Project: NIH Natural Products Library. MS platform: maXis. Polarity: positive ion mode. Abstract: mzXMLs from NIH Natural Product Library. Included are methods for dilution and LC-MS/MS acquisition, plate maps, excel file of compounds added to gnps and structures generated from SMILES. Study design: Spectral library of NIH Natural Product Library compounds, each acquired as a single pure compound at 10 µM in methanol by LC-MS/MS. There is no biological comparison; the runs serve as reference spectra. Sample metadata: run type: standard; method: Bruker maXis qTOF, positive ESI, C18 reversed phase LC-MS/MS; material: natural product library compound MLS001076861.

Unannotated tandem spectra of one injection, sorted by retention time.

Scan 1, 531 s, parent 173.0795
171.099 51
161.097 100
160.096 98
159.103 84
159.091 58
158.096 60
157.093 69
156.064 78
155.064 75
146.072 67
145.061 36
144.078 95
115.056 73

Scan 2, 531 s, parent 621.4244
621.419 100
619.437 23
618.367 10
559.249 10
495.694 9
430.735 9
340.366 14
337.362 10
329.227 9
327.903 12
324.262 9
311.302 10
295.204 11
283.269 10
268.967 10
240.960 18
226.953 17
213.032 10
171.933 9
158.967 11
140.942 10
129.991 9

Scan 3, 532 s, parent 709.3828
709.389 100
707.557 19
707.497 38
706.486 29
695.387 20
693.335 21
663.458 21
583.387 19
479.105 20
385.274 20
371.162 25
336.932 25
326.147 19
265.967 32
243.935 19
235.059 23
226.956 33
200.958 22
184.895 33
176.143 21
151.969 19
126.087 22

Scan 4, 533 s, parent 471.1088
469.388 100
469.319 36
425.343 37
373.093 45
371.250 45
368.208 43
363.233 43
363.180 57
325.012 40
286.031 33
279.904 40
269.879 45
236.202 48
200.857 34
191.067 41
189.017 34
172.116 92
150.008 32
142.936 39
129.985 48
122.098 38
116.051 93

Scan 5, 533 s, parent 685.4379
685.436 100
683.428 4
682.463 4
549.303 4
397.233 5
383.122 5
382.147 4
357.182 5
327.230 5
325.996 5
312.305 4
311.293 7
289.153 6
265.967 6
245.125 4
236.070 4
188.105 4
160.124 4
158.970 5
147.116 5
140.142 4
107.971 4

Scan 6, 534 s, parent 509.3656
509.368 100
507.339 16
507.305 24
471.123 19
462.355 25
381.334 20
376.171 21
372.171 16
371.204 16
371.158 19
357.144 17
357.088 21
328.816 17
326.165 18
248.176 16
231.194 21
213.021 26
207.070 16
184.884 15
124.110 22
122.107 25
112.056 18

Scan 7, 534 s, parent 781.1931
781.191 100
779.540 18
766.567 16
697.214 12
574.819 12
541.864 13
470.328 13
447.900 19
368.865 13
359.219 14
302.880 12
283.260 15
268.889 15
267.107 13
218.920 12
216.922 13
197.979 12
179.962 14
173.021 18
158.968 16
123.103 13
122.099 35

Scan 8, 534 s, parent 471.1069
469.381 60
469.333 57
458.981 20
455.104 26
405.363 30
366.815 25
360.356 31
353.198 23
352.103 28
333.292 37
311.250 31
304.114 22
288.037 28
286.024 26
226.944 35
226.881 39
202.219 24
172.116 100
129.983 32
116.063 45
116.047 41
109.074 40

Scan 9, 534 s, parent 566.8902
565.375 58
564.596 26
564.382 100
564.307 30
563.401 48
563.367 43
554.371 34
533.350 32
529.428 28
451.249 33
310.317 52
285.196 28
268.302 31
263.040 32
226.958 49
193.081 36
164.115 32
158.963 93
151.004 34
123.112 25
122.092 36
98.107 48

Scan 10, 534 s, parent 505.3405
505.341 100
503.335 24
502.396 26
496.605 26
474.993 36
455.007 31
437.240 31
383.136 30
372.161 50
371.177 29
369.217 27
364.246 39
358.115 24
254.245 23
250.174 27
226.219 30
178.231 31
171.071 24
158.957 22
143.024 35
135.005 34
129.984 34

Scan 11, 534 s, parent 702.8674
639.507 23
505.869 22
470.289 23
401.218 24
362.933 29
351.151 23
345.398 25
320.878 24
320.197 26
289.098 28
281.177 23
265.964 23
263.199 23
259.915 26
250.126 27
230.931 30
226.952 100
224.122 24
193.083 22
191.023 22
185.168 22
158.962 58

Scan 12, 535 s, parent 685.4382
685.437 100
683.436 14
683.143 8
682.417 9
668.213 6
619.284 6
401.944 6
383.128 6
354.797 6
347.038 6
329.260 7
312.301 6
298.277 6
271.005 6
270.023 6
269.012 10
257.144 7
230.124 6
216.930 7
192.984 6
181.946 6
129.986 7

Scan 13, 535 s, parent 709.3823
709.388 75
707.491 54
707.365 52
706.486 47
705.478 42
660.441 41
639.390 41
628.481 39
576.375 42
493.111 47
487.193 63
460.974 39
315.059 44
311.296 100
265.960 37
243.935 39
226.955 50
158.966 80
147.119 42
143.119 38
135.004 43
122.101 82

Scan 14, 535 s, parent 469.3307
466.537 49
416.831 49
363.271 55
329.179 62
287.048 40
286.034 38
284.014 55
265.966 51
261.129 49
228.915 44
204.085 67
174.125 67
173.119 58
172.116 88
169.181 62
154.903 51
122.103 67
116.055 100
115.846 29

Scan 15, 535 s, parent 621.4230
621.418 100
619.904 17
619.448 38
619.438 22
619.415 43
618.436 22
617.874 15
586.540 15
496.396 14
458.797 17
340.356 32
264.948 16
242.973 17
241.202 14
240.967 15
230.924 15
226.951 28
178.137 15
145.977 17
129.990 18
120.988 15
102.089 15

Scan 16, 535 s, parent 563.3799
563.383 100
561.402 26
561.351 16
474.008 21
470.323 16
458.294 14
449.812 22
352.902 15
323.253 16
320.215 22
309.332 15
307.329 17
297.171 16
282.299 17
276.200 15
264.181 21
226.951 41
197.970 16
158.966 36
140.963 20
122.949 14
120.083 16

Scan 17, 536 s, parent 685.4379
685.436 100
683.427 7
621.167 6
611.926 6
382.173 6
355.081 6
328.253 6
327.103 8
325.080 9
309.279 7
297.280 6
280.156 6
271.008 8
266.206 7
265.961 6
259.133 7
245.960 8
242.932 6
230.027 7
226.950 9
158.970 7
147.116 11

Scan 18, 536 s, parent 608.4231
608.417 100
606.410 29
605.435 54
605.349 20
576.374 23
571.225 22
565.285 34
372.120 19
335.059 29
319.044 19
281.053 23
273.188 23
269.251 19
257.140 20
255.238 19
226.266 18
200.866 23
197.973 36
158.970 21
153.053 19
107.958 21
102.093 24

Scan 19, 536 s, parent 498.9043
497.383 67
497.260 31
496.852 37
496.311 19
495.823 28
443.292 23
364.934 25
355.017 24
350.897 22
329.238 24
315.191 22
267.133 18
265.029 26
252.881 20
233.189 20
226.954 100
180.098 27
172.948 30
158.964 86
156.988 21
141.924 23
116.048 24

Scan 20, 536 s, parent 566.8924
565.314 26
564.382 63
563.635 22
563.374 55
563.148 24
562.964 20
562.402 20
531.274 22
507.099 21
416.323 32
411.831 20
311.295 24
283.288 53
282.276 29
277.004 23
253.144 36
227.961 22
226.950 50
184.882 20
161.021 25
158.963 100
129.987 27

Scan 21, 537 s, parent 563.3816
563.383 100
561.459 28
561.400 39
560.514 27
532.853 26
518.869 25
505.281 27
449.655 25
426.274 27
379.021 24
375.233 24
362.925 22
358.150 25
317.130 24
310.320 25
282.282 37
282.209 26
281.297 27
226.949 49
226.125 23
207.136 31
158.969 45

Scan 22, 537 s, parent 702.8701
669.968 20
643.547 20
632.969 25
621.375 19
605.297 22
571.477 19
494.287 19
475.321 19
471.333 20
457.284 19
404.145 18
371.357 23
362.917 37
345.162 18
325.141 20
294.948 18
289.084 22
226.953 100
197.961 18
175.865 27
158.963 71
104.002 17

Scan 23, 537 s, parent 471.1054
469.311 60
467.156 42
458.221 42
431.157 38
425.305 46
383.170 55
355.254 44
341.123 38
329.184 51
316.291 61
295.167 43
286.040 51
236.140 47
213.102 41
174.104 45
173.120 48
172.117 100
142.936 46
134.099 41
132.983 38
117.051 48
116.052 67

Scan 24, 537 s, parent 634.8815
632.954 26
632.544 25
630.263 32
581.685 33
579.628 37
538.408 25
497.096 25
485.345 25
424.283 27
363.198 27
311.294 29
301.050 28
283.273 29
267.061 24
255.105 25
230.930 43
226.955 60
216.934 25
213.102 34
158.966 100
150.974 35
102.089 29

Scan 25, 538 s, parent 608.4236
608.422 100
606.899 7
606.393 5
605.424 5
565.270 5
528.795 3
335.059 5
326.085 3
317.053 6
309.251 3
307.853 3
283.268 10
252.891 4
237.108 4
227.138 4
226.954 7
217.019 4
198.845 4
167.052 4
135.001 4
131.085 5
129.988 7

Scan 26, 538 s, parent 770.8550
768.446 15
712.398 20
561.680 17
504.901 15
447.922 14
430.919 34
418.266 14
379.905 15
362.919 24
358.894 14
300.915 14
290.209 17
266.990 14
265.953 14
252.862 17
244.916 15
227.030 17
226.953 100
210.807 14
167.959 15
158.966 33
135.004 32

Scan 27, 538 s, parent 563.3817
563.374 100
561.396 21
561.247 13
560.469 14
521.615 15
478.277 14
448.154 13
427.277 14
358.152 14
356.903 14
345.057 14
320.873 19
312.332 13
284.178 14
282.280 26
281.300 19
267.259 13
226.954 53
226.898 14
217.124 13
184.889 14
158.963 20

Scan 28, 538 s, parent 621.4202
619.301 56
619.140 56
618.442 67
580.304 58
575.338 63
455.352 47
430.909 53
409.150 49
389.260 48
377.225 51
340.355 90
334.954 53
315.057 51
313.328 49
310.323 47
309.202 62
296.252 48
265.964 47
226.951 100
219.097 61
203.003 48
145.955 57

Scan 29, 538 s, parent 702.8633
673.372 20
656.941 15
641.439 16
567.374 14
516.989 14
401.301 13
387.256 12
346.174 16
323.206 12
290.111 14
289.098 12
254.873 12
252.875 13
251.241 13
226.950 100
224.089 13
158.964 29
158.912 12
140.826 18
132.869 15
122.097 14
111.888 15

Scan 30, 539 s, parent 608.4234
608.421 100
606.915 3
605.523 3
605.415 6
565.265 4
544.642 3
393.240 4
349.735 3
335.066 3
319.025 3
317.042 6
301.022 3
285.010 4
260.981 3
255.230 4
226.948 5
219.206 3
203.080 3
192.141 3
158.964 8
130.987 3
129.990 5
